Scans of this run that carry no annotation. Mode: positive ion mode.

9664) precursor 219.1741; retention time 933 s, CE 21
137.0516	2
139.1529	2
177.0915	3
219.1743	100

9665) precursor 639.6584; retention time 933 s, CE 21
71.0121	11
90.8706	11
102.1277	100
107.9092	12
187.1133	13
312.1808	12
332.8442	12
443.7178	13
607.3666	15
639.6587	19

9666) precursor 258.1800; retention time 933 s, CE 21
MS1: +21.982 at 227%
69.9992	4
124.8404	4
126.9942	3
196.0050	11
247.1047	4
258.1787	100

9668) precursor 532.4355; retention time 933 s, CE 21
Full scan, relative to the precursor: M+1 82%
58.0799	21
92.0765	22
142.1227	100
212.2343	24
285.2170	31
381.8299	22
408.4029	22
508.1022	20
515.4421	24

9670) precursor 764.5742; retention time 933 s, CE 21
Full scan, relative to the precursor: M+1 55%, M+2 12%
102.1276	100
764.5740	36

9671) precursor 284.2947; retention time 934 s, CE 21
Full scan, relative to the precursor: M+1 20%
284.0556	1
284.2946	100

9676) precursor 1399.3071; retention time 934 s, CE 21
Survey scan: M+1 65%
189.1633	93
494.1481	100
531.2987	95
541.9478	99
703.4080	86
1188.2280	84
1324.6842	98

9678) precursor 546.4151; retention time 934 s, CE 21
80.5466	40
130.3501	39
156.1385	100
295.2682	31

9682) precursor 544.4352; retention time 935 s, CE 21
126.9257	56
154.1593	52
158.0845	50
158.9638	59
201.0692	58
227.0835	100
356.4101	51

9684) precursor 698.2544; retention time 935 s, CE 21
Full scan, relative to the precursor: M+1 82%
221.0845	37
295.1028	27
299.0619	27
348.0956	21
369.1216	29
698.2562	100

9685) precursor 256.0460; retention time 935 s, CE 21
125.1072	8
194.0093	58
256.0462	100

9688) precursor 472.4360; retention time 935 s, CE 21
102.1277	100
105.8731	44
202.0898	63
207.8399	43
288.9057	50

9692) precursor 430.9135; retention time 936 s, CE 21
60.0809	9
64.9775	13
83.9861	3
98.9842	5
158.9640	100
252.9362	3
430.9136	17

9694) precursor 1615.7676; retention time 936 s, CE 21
226.9112	82
333.9248	87
391.3861	83
448.9611	75
471.0912	85
660.1095	100
736.2556	85
1168.1051	91
1514.7531	94

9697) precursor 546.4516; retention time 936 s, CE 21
145.0988	25
156.1385	100
159.9500	24
247.1446	25
332.0977	25
496.6600	32

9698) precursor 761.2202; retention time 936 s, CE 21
152.1506	10
158.9640	11
176.1775	11
184.0729	55
195.9673	10
202.9618	12
205.1520	11
208.1456	11
261.7806	10
352.8958	15
430.0869	12
761.2193	100

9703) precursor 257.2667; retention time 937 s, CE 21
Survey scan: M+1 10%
92.9261	1
100.9962	1
195.0127	3
196.0047	1
208.1079	1
257.2670	100

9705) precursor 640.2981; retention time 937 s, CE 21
102.1277	100
418.1769	17
538.5375	25

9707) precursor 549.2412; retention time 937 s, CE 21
58.9288	20
76.9738	20
90.0616	20
103.1313	21
167.1523	21
203.0853	100
206.0592	21
213.0857	20
413.2664	49
464.4021	21

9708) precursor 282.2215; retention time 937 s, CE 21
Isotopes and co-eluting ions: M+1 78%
89.0213	4
93.9652	4
255.0960	4
282.2216	100

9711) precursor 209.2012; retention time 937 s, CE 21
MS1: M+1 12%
149.0232	4
167.0338	1
209.2010	100

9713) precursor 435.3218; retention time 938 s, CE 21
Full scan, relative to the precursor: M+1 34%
53.0205	21
60.9553	23
100.8596	25
101.0696	27
315.2423	28
332.3479	23
415.9131	25
435.3249	100

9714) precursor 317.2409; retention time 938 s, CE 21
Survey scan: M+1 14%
102.1038	10
102.1277	100
136.8721	11
157.0121	10
189.9171	10
191.1867	11
222.1056	11

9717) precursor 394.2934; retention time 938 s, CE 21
149.0229	53
150.0268	78
151.0279	42
185.0995	46
209.1171	100
394.2962	46

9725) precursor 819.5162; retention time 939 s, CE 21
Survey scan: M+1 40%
102.1277	95
110.0247	69
199.9273	79
204.1270	79
261.2224	80
323.6605	100
329.0667	72

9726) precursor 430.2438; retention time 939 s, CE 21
60.0809	14
64.9775	10
65.9894	4
158.9641	100
308.9037	5
311.2939	9
400.3644	5
430.2433	66

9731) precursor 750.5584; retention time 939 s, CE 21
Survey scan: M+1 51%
88.1120	100
750.5584	56

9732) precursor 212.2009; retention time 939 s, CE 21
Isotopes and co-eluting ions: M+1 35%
70.0651	3
72.0809	5
86.0965	4
97.1014	1
112.1121	3
123.1166	2
140.1432	6
141.0783	1
145.8434	1
146.8982	1
152.1432	10
154.1593	2
157.9319	1
158.9893	1
170.1540	3
203.9331	1
212.2009	100

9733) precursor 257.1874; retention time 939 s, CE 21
166.8269	1
194.0091	1
195.0124	4
196.0055	1
257.1874	100

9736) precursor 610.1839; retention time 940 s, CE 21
67.0766	10
73.0466	12
77.9464	10
102.1027	12
239.0951	11
239.8309	10
305.3642	9
345.8018	11
355.0701	77
537.5353	19
541.9000	9
610.1823	100

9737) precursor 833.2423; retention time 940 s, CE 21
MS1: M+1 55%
104.0605	35
172.1699	100
184.1947	31
231.7482	30
240.0695	34
287.1343	45
355.0699	67
356.0701	81
357.0685	54

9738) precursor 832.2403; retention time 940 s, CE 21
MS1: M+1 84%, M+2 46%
95.0247	6
115.0425	7
170.1904	10
221.0854	15
239.0955	17
281.0505	12
299.0626	13
323.0718	5
355.0706	47
429.0902	10
534.7913	6
537.5259	6
638.5966	6
810.5634	6
832.2375	100

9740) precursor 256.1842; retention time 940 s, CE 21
88.0756	1
125.1074	1
194.0092	5
256.1841	100

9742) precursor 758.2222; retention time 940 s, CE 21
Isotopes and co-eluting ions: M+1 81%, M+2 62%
139.0580	3
149.0450	11
172.2244	3
221.0842	8
225.0431	5
229.2876	3
239.0948	6
262.2874	3
273.8219	3
277.0129	4
281.0512	14
299.0615	32
341.0190	7
355.0703	13
359.0283	15
415.0375	17
429.0877	9
449.4466	3
503.1077	12
758.2220	100

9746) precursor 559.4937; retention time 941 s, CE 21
64.0332	81
92.1198	84
107.0913	95
130.0438	84
391.6961	90
475.3976	100
540.6450	90

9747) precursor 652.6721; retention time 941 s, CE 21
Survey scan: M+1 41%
81.0407	6
88.1120	100
139.1182	6
327.1271	7
334.3624	8
353.0829	6
438.7415	6
498.6863	6
559.7072	6
565.5690	12
652.6730	31

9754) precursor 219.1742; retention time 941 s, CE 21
69.9420	2
95.9268	2
97.1345	2
98.0879	2
102.1175	2
219.1743	100

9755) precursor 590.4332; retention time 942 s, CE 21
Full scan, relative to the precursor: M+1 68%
85.9884	17
102.0889	17
102.1277	100
140.1594	15
225.9690	17
241.7620	14
293.1104	16
553.0366	16
590.4257	20

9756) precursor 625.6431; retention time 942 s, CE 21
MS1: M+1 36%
80.9479	16
88.1121	100
89.1155	18
225.0425	14
260.1632	19
513.2554	22
550.7297	17
566.5710	24
569.3202	31
625.6383	45

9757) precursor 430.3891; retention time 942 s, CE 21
56.0101	5
56.0155	5
60.0809	15
64.9775	11
112.9595	4
158.9641	100
163.8122	5
430.3891	15

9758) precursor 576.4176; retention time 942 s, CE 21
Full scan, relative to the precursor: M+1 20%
64.0562	17
88.1121	100
102.1278	53
180.0883	14
576.4145	43

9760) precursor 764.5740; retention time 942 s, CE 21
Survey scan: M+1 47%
102.1276	100
764.5737	36

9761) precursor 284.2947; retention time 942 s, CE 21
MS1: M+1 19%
284.0555	1
284.2945	100

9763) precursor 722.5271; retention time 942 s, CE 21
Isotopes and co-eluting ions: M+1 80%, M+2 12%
106.1318	2
133.9165	3
151.1059	2
202.0897	4
427.2983	3
495.2663	10
551.3277	26
607.3906	34
663.4523	35
722.5258	100

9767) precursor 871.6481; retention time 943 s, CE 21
209.2015	100
352.7820	14
482.8612	18
549.0840	15
561.7582	15

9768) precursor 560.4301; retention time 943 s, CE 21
131.9204	33
158.9640	100
170.1541	96
270.2473	30
518.4510	39
552.6849	32

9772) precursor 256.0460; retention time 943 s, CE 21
125.1072	10
194.0092	60
256.0460	100

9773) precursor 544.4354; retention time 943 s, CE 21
64.1089	65
66.2207	52
68.4450	52
70.8739	54
97.7419	49
114.3491	54
156.5304	53
156.5395	53
158.9641	100
329.5187	56

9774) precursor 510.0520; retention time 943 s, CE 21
58.9815	83
62.0428	91
67.0268	85
91.0857	95
102.1278	90
222.1668	88
322.9142	87
465.7668	100

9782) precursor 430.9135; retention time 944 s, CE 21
60.0808	13
64.9775	9
97.1070	3
158.9639	100
180.8188	3
211.0128	4
430.9131	15

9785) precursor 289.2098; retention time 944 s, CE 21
88.1121	100
112.0490	12
142.1529	11
228.2306	10

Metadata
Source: Homo sapiens; human cytomegalovirus
MS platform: Thermo Orbitrap Exploris 240
Run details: treatment: HCMV infection with vehicle (water); material: cultured primary fibroblast cells; method: positive mode, reversed phase C18; strain: primary human foreskin fibroblasts (HFF); time: 72 hours post infection; chromatography: Reversed phase; Phenomenex Kinetex C18 (100 x 2.1mm,2.6um)
Study: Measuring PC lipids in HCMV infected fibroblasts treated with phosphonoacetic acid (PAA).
